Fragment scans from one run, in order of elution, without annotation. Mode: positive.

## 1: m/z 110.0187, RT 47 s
mz | Relative intensity
101.012 | 27.36
99.009 | 53.15
87.005 | 100.00
81.946 | 80.51

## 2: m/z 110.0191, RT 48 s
mz | Relative intensity
110.020 | 82.76
99.012 | 16.59
98.513 | 100.00
97.512 | 19.84
90.526 | 18.82
89.509 | 62.94
87.007 | 37.84

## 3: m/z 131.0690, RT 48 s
mz | Relative intensity
131.073 | 55.47
127.132 | 3.85
113.987 | 14.14
113.964 | 52.88
113.061 | 100.00
96.891 | 24.19
95.056 | 21.84

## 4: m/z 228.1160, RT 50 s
mz | Relative intensity
228.120 | 100.00
204.971 | 7.96
186.956 | 7.71
184.987 | 13.68
141.957 | 20.90
80.067 | 4.48

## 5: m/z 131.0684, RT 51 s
mz | Relative intensity
113.964 | 47.55
113.062 | 100.00
111.975 | 27.42
86.072 | 10.97

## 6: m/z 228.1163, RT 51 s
mz | Relative intensity
228.117 | 100.00
204.971 | 24.48
186.954 | 27.78
145.935 | 23.86
139.962 | 25.37
97.970 | 27.49

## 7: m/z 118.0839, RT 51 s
mz | Relative intensity
114.446 | 100.00

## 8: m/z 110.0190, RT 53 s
mz | Relative intensity
110.020 | 100.00
102.949 | 1.76
102.884 | 7.51
102.058 | 3.03
102.035 | 15.01
99.016 | 13.90
98.017 | 34.03
90.949 | 14.22
90.008 | 14.54
87.006 | 17.90
77.999 | 10.54

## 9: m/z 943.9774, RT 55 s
mz | Relative intensity
900.785 | 21.37
871.484 | 53.82
838.497 | 47.00
821.606 | 66.64
808.160 | 51.26
798.951 | 60.68
560.588 | 69.20
365.039 | 55.53
347.998 | 40.14
339.919 | 16.23
336.876 | 95.70
292.173 | 15.38
229.115 | 74.35
228.128 | 100.00
96.942 | 15.38

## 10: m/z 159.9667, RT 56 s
mz | Relative intensity
142.975 | 23.28
141.959 | 100.00
132.082 | 13.16
128.952 | 13.35
114.966 | 14.78
113.964 | 31.79
97.968 | 45.56

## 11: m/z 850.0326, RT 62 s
mz | Relative intensity
807.999 | 100.00
807.875 | 6.70
768.530 | 3.65
766.745 | 10.75
732.992 | 14.20
675.981 | 21.30
620.232 | 13.59
563.977 | 16.03
516.673 | 16.83
489.980 | 3.65
407.895 | 10.14
359.944 | 17.85
296.758 | 3.65
228.119 | 47.46
175.996 | 3.65

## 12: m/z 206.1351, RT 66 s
mz | Relative intensity
206.139 | 100.00
189.131 | 4.34
188.127 | 15.45
158.957 | 4.34
103.075 | 7.85
102.056 | 4.46
97.967 | 4.87
76.073 | 4.22

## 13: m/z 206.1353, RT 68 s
mz | Relative intensity
188.130 | 100.00
186.957 | 36.14
170.118 | 44.48
159.116 | 27.76
95.048 | 30.03
89.029 | 6.84
76.076 | 30.42

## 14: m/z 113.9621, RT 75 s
mz | Relative intensity
113.963 | 100.00
75.305 | 4.09

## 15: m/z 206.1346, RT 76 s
mz | Relative intensity
188.130 | 100.00
186.954 | 31.00
170.118 | 62.93
104.076 | 29.17
76.082 | 28.87

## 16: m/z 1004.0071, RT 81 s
mz | Relative intensity
985.017 | 17.58
984.858 | 16.97
945.001 | 17.58
944.066 | 20.00
943.991 | 100.00
942.051 | 13.64
904.387 | 9.09
901.648 | 17.27
865.716 | 10.30
789.981 | 12.12
747.770 | 20.61
728.556 | 18.18
726.578 | 11.21
675.814 | 11.52
472.879 | 15.45
407.929 | 16.66
227.109 | 28.17
203.136 | 5.76

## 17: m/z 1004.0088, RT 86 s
mz | Relative intensity
944.985 | 13.93
943.991 | 100.00
930.617 | 7.87
914.664 | 4.04
844.809 | 16.63
820.544 | 7.19
544.835 | 10.78
478.259 | 4.04
432.759 | 10.78
427.082 | 11.69
343.214 | 4.04
340.269 | 4.04
243.936 | 4.04
142.896 | 4.04
115.038 | 12.81

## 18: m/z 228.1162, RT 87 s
mz | Relative intensity
228.119 | 100.00
199.930 | 23.00
167.968 | 22.52
145.927 | 18.64
142.965 | 14.77

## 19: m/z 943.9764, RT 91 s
mz | Relative intensity
943.989 | 100.00
733.998 | 10.06
610.722 | 24.71
608.070 | 5.17
601.887 | 11.49
505.792 | 5.17
492.275 | 19.82
451.996 | 20.69
418.885 | 26.73
417.949 | 5.17
284.977 | 17.24
238.212 | 5.75

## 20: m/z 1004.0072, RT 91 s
mz | Relative intensity
998.807 | 22.78
944.997 | 12.43
943.999 | 100.00
822.867 | 12.43
811.570 | 8.58
809.249 | 18.93
759.553 | 8.28
703.677 | 10.65
688.577 | 5.62
644.045 | 15.09
633.033 | 21.30
616.671 | 13.61
607.731 | 13.61
471.316 | 5.33
269.971 | 11.83
247.044 | 5.33
196.184 | 5.33
152.138 | 5.33

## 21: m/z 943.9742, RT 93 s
mz | Relative intensity
941.929 | 37.49
898.914 | 59.72
881.714 | 68.03
641.712 | 25.00
588.695 | 93.05
552.698 | 61.08
522.321 | 25.00
407.933 | 100.00

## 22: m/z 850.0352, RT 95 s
mz | Relative intensity
850.045 | 36.60
809.036 | 8.00
807.996 | 100.00
787.999 | 5.40
784.870 | 10.40
676.060 | 11.60
673.801 | 13.20
583.801 | 13.20
535.718 | 11.80
480.011 | 19.20
451.964 | 13.40
448.731 | 12.81
354.761 | 9.40
339.935 | 12.60
296.999 | 13.40
257.933 | 14.40
227.000 | 7.80
226.101 | 13.20

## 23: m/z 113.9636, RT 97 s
mz | Relative intensity
114.091 | 100.00
113.966 | 79.93

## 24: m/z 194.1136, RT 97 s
mz | Relative intensity
194.115 | 100.00
107.960 | 34.13

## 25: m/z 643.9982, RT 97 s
mz | Relative intensity
573.942 | 30.77
556.010 | 100.00
467.869 | 64.11
419.860 | 88.46
365.930 | 62.82
352.820 | 23.07
351.313 | 23.07
323.876 | 14.11
312.763 | 74.36

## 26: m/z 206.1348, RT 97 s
mz | Relative intensity
206.139 | 100.00
188.127 | 11.58
186.956 | 4.21
171.103 | 4.67
170.120 | 3.93
152.109 | 5.11
113.051 | 2.92
103.076 | 4.33
103.059 | 4.55
76.076 | 4.67

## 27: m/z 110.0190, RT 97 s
mz | Relative intensity
110.021 | 100.00
99.017 | 30.98
98.937 | 18.43
96.010 | 39.60
90.008 | 50.20
87.004 | 47.07
80.010 | 7.06

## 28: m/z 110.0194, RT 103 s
mz | Relative intensity
110.021 | 20.97
98.513 | 100.00
89.508 | 45.53
87.003 | 13.73
81.521 | 12.72

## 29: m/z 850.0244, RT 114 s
mz | Relative intensity
813.391 | 9.88
809.012 | 26.44
808.007 | 100.00
779.546 | 9.55
724.988 | 28.03
676.015 | 29.93
675.983 | 31.52
639.947 | 15.60
543.945 | 15.92
502.991 | 12.10
481.950 | 18.47
431.949 | 25.49
388.861 | 8.60
352.952 | 22.92
336.237 | 5.73
317.922 | 20.39
308.958 | 22.61
228.126 | 28.66

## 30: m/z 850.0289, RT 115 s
mz | Relative intensity
850.022 | 11.72
815.606 | 5.19
808.996 | 14.83
807.998 | 100.00
803.762 | 8.91
793.705 | 9.20
733.798 | 7.57
730.874 | 8.75
600.597 | 7.12
583.959 | 10.24
552.294 | 7.12
535.745 | 7.57
521.979 | 8.46
412.938 | 8.75
410.907 | 6.98
363.193 | 8.01
299.928 | 13.95
228.124 | 7.86

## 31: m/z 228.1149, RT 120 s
mz | Relative intensity
217.023 | 18.55
163.958 | 23.71
158.012 | 25.77
145.956 | 100.00

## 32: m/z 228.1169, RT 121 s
mz | Relative intensity
210.143 | 44.54
208.963 | 13.28
186.958 | 100.00
180.956 | 49.20
100.074 | 57.81

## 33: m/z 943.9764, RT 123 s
mz | Relative intensity
888.790 | 71.82
828.539 | 50.68
481.526 | 25.34
470.962 | 66.19
461.775 | 100.00

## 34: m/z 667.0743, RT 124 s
mz | Relative intensity
623.031 | 8.41
622.031 | 100.00
621.960 | 4.30
540.010 | 7.67
478.677 | 3.86
477.993 | 11.46
475.990 | 4.17
455.983 | 5.05
416.954 | 5.67
411.981 | 3.80
389.981 | 5.29
351.951 | 4.30
333.946 | 4.92
331.950 | 11.71
289.951 | 4.11
288.932 | 4.05
246.958 | 4.80
229.925 | 5.23

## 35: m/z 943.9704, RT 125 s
mz | Relative intensity
931.282 | 57.26
921.575 | 100.00
860.462 | 69.23
756.927 | 18.80
723.799 | 41.01
648.722 | 48.72
598.987 | 29.05
570.805 | 49.56
533.740 | 31.61
521.111 | 66.67
467.899 | 40.15
458.796 | 17.95
447.413 | 37.59

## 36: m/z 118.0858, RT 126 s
mz | Relative intensity
118.087 | 100.00
110.005 | 32.40

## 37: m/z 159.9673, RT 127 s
mz | Relative intensity
159.968 | 29.91
144.982 | 3.83
142.964 | 18.18
141.990 | 23.45
141.959 | 100.00
113.969 | 12.68
108.117 | 4.54
86.099 | 17.47

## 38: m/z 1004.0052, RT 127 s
mz | Relative intensity
957.996 | 9.92
957.958 | 9.68
950.621 | 5.46
945.983 | 6.20
945.000 | 9.18
943.987 | 100.00
943.901 | 8.19
882.936 | 8.94
855.948 | 25.81
790.018 | 11.16
789.091 | 5.71
702.511 | 11.66
652.774 | 10.67
517.789 | 10.42
474.785 | 18.62
322.238 | 12.90
199.971 | 19.36
80.957 | 23.82

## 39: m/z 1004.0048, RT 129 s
mz | Relative intensity
958.980 | 15.88
945.006 | 36.21
944.002 | 100.00
942.413 | 3.34
927.573 | 12.54
906.433 | 5.29
845.584 | 10.03
814.875 | 15.60
794.932 | 12.82
790.483 | 9.75
763.825 | 11.70
761.918 | 9.75
729.644 | 5.01
686.725 | 11.42
441.241 | 16.99
380.929 | 4.74
374.960 | 14.76
140.069 | 21.73

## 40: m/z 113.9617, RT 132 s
mz | Relative intensity
113.965 | 100.00
95.983 | 10.90

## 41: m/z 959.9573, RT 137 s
mz | Relative intensity
959.967 | 100.00
957.978 | 14.25
922.016 | 19.37
812.384 | 21.08
758.989 | 17.38
732.131 | 15.95
700.781 | 21.66
610.870 | 18.80
573.809 | 17.94
552.874 | 9.69
536.154 | 15.95
386.940 | 12.25
368.880 | 18.80
342.873 | 16.53
321.926 | 14.82
318.011 | 17.66
230.018 | 12.82
228.127 | 29.05

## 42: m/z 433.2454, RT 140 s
mz | Relative intensity
431.270 | 17.21
410.875 | 11.76
399.337 | 11.24
390.974 | 10.22
316.964 | 8.18
312.799 | 3.07
309.154 | 11.58
301.140 | 8.52
269.167 | 12.95
242.049 | 10.05
229.120 | 11.58
228.124 | 100.00

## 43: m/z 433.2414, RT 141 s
mz | Relative intensity
431.413 | 13.46
416.849 | 7.53
416.310 | 8.50
373.908 | 9.30
269.282 | 11.70
247.148 | 7.86
229.124 | 35.11
228.122 | 100.00
228.087 | 10.25
228.049 | 6.73
227.918 | 12.98
227.031 | 7.21
202.799 | 4.17
194.858 | 11.06
142.016 | 13.15

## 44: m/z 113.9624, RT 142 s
mz | Relative intensity
113.964 | 100.00
97.968 | 17.44

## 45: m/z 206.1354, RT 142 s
mz | Relative intensity
206.139 | 100.00
203.000 | 5.08
189.133 | 14.99
188.132 | 14.06
170.119 | 7.31

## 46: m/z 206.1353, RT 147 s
mz | Relative intensity
206.139 | 100.00
188.131 | 9.35
170.115 | 5.49
165.058 | 4.84
140.106 | 3.47
116.963 | 6.54
102.057 | 18.97
95.050 | 5.49

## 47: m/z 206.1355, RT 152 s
mz | Relative intensity
188.959 | 38.76
188.133 | 41.10
170.206 | 100.00
170.118 | 55.07
103.079 | 78.32

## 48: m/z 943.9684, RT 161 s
mz | Relative intensity
917.111 | 100.00
906.857 | 92.87
903.963 | 55.12
756.705 | 44.91
701.824 | 32.66
645.799 | 52.04
641.789 | 63.29
604.724 | 42.87
582.983 | 53.08
580.978 | 57.15
551.895 | 18.37
434.681 | 50.00
359.047 | 18.37
311.871 | 67.36
281.244 | 56.14
272.015 | 33.68
268.002 | 88.80
184.071 | 77.55

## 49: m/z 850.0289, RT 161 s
mz | Relative intensity
809.638 | 9.71
809.003 | 8.74
808.005 | 100.00
799.620 | 12.13
730.939 | 15.30
707.418 | 8.01
676.979 | 13.59
644.826 | 12.38
541.155 | 11.41
536.906 | 9.71
536.042 | 17.96
531.926 | 11.65
472.943 | 17.71
451.942 | 8.98
433.954 | 8.98
422.987 | 11.16
234.011 | 18.69
164.920 | 10.19

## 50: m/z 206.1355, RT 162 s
mz | Relative intensity
204.117 | 31.04
189.155 | 29.51
188.129 | 35.25
170.117 | 100.00
165.943 | 30.66
163.945 | 44.06
113.059 | 22.61
95.052 | 30.26
76.077 | 27.22

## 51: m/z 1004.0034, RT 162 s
mz | Relative intensity
949.520 | 12.19
945.063 | 12.19
945.006 | 10.88
943.990 | 100.00
924.753 | 9.00
921.999 | 7.13
907.088 | 9.94
884.654 | 9.75
822.049 | 13.32
695.714 | 8.44
663.725 | 7.51
556.490 | 11.44
435.937 | 10.69
393.918 | 12.01
392.794 | 11.82
353.319 | 18.95
335.224 | 14.07
327.179 | 11.07

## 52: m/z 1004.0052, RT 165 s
mz | Relative intensity
986.005 | 15.48
948.694 | 13.32
944.038 | 60.99
943.999 | 100.00
919.832 | 15.48
871.801 | 17.65
759.878 | 15.17
736.882 | 19.51
707.659 | 17.96
701.973 | 14.55
695.899 | 13.00
687.763 | 21.36
556.919 | 16.10
496.737 | 19.81
488.742 | 26.93
420.003 | 16.10
228.119 | 24.77
188.963 | 19.19

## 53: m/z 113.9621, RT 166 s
mz | Relative intensity
113.966 | 100.00
83.062 | 84.26

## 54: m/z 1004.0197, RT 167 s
mz | Relative intensity
985.033 | 24.10
961.321 | 30.93
945.040 | 26.98
944.143 | 19.07
943.986 | 100.00
912.560 | 29.86
889.598 | 37.06
872.085 | 45.68
829.903 | 32.37
667.005 | 19.07
542.107 | 22.30
520.318 | 20.14
426.032 | 23.38
347.125 | 22.66
228.119 | 43.90
177.089 | 32.37
157.085 | 22.30
84.080 | 36.69

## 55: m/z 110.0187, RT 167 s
mz | Relative intensity
110.022 | 100.00
96.010 | 44.36
87.008 | 32.54
82.998 | 14.18
79.930 | 3.27

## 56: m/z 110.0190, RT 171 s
mz | Relative intensity
110.022 | 100.00
102.034 | 55.27
99.009 | 99.02
89.009 | 43.75
86.999 | 7.21
85.953 | 8.65

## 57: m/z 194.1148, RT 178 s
mz | Relative intensity
147.062 | 100.00
135.046 | 52.29
129.018 | 86.14

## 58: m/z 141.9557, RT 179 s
mz | Relative intensity
138.996 | 17.07
132.053 | 23.75
131.980 | 19.23
131.961 | 16.42
123.044 | 14.90
102.010 | 12.52
97.969 | 100.00
90.947 | 11.02
76.883 | 3.89

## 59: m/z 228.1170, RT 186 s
mz | Relative intensity
191.128 | 45.00
164.963 | 37.01
145.921 | 100.00

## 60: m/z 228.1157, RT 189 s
mz | Relative intensity
209.118 | 72.13
186.000 | 67.00
169.122 | 72.13
146.932 | 65.94
126.913 | 31.97
124.967 | 100.00

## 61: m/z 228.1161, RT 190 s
mz | Relative intensity
228.120 | 100.00
193.928 | 9.61
149.059 | 7.89
128.936 | 11.66
80.950 | 10.46

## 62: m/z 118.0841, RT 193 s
mz | Relative intensity
118.086 | 100.00
106.265 | 2.26
87.511 | 14.16

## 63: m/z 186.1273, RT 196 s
mz | Relative intensity
163.163 | 26.59
163.116 | 100.00
162.093 | 23.05
155.141 | 16.31
146.103 | 28.37
145.109 | 10.29
142.089 | 46.81
141.955 | 44.67
141.863 | 6.38
136.951 | 29.08
127.974 | 24.82
114.956 | 18.80
103.946 | 22.69

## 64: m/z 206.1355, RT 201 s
mz | Relative intensity
206.139 | 100.00
188.129 | 10.28
170.120 | 14.43
159.037 | 0.82
142.123 | 4.05
129.951 | 3.69
103.078 | 3.23
102.056 | 6.33
76.085 | 4.46

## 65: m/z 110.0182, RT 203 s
mz | Relative intensity
110.021 | 100.00
95.954 | 13.81
87.005 | 25.24
77.998 | 17.61

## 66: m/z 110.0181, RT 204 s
mz | Relative intensity
110.021 | 19.89
99.218 | 4.13
99.012 | 46.34
98.514 | 100.00
89.506 | 27.39

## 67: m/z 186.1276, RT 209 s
mz | Relative intensity
186.131 | 100.00
163.991 | 11.60
163.115 | 86.72
162.904 | 5.80
146.033 | 7.24
145.101 | 89.36
142.966 | 15.45
142.086 | 18.12
128.048 | 19.08
127.094 | 41.06
99.063 | 28.98
79.021 | 19.08

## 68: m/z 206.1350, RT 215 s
mz | Relative intensity
188.125 | 28.51
170.117 | 100.00
167.076 | 3.95
162.054 | 5.48
103.076 | 16.23
84.962 | 20.84

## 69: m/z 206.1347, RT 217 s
mz | Relative intensity
188.129 | 69.92
171.117 | 27.20
170.116 | 50.51
170.044 | 31.08
149.024 | 30.02
129.053 | 25.78
102.057 | 100.00

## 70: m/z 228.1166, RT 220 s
mz | Relative intensity
228.119 | 100.00
186.958 | 11.99
182.960 | 13.34
150.116 | 3.04

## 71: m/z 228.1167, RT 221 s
mz | Relative intensity
200.974 | 100.00
145.927 | 86.68
134.961 | 53.33
132.887 | 55.55

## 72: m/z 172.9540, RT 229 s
mz | Relative intensity
172.954 | 9.11
153.976 | 14.49
150.023 | 22.19
139.079 | 12.38
137.971 | 3.97
131.932 | 100.00
126.009 | 16.36

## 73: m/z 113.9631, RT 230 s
mz | Relative intensity
113.965 | 100.00
95.016 | 27.29

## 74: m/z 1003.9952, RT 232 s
mz | Relative intensity
945.006 | 50.68
943.988 | 100.00
907.664 | 14.59
896.502 | 17.59
806.120 | 21.53
729.886 | 18.29
728.851 | 19.68
715.470 | 24.30
632.294 | 19.68
551.103 | 19.45
384.183 | 17.36
378.164 | 18.29
277.117 | 15.97
243.060 | 16.89
212.114 | 19.45
195.114 | 25.46
185.090 | 14.12
150.069 | 18.29

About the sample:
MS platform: maXis
Run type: blank
Dataset: skin swabs
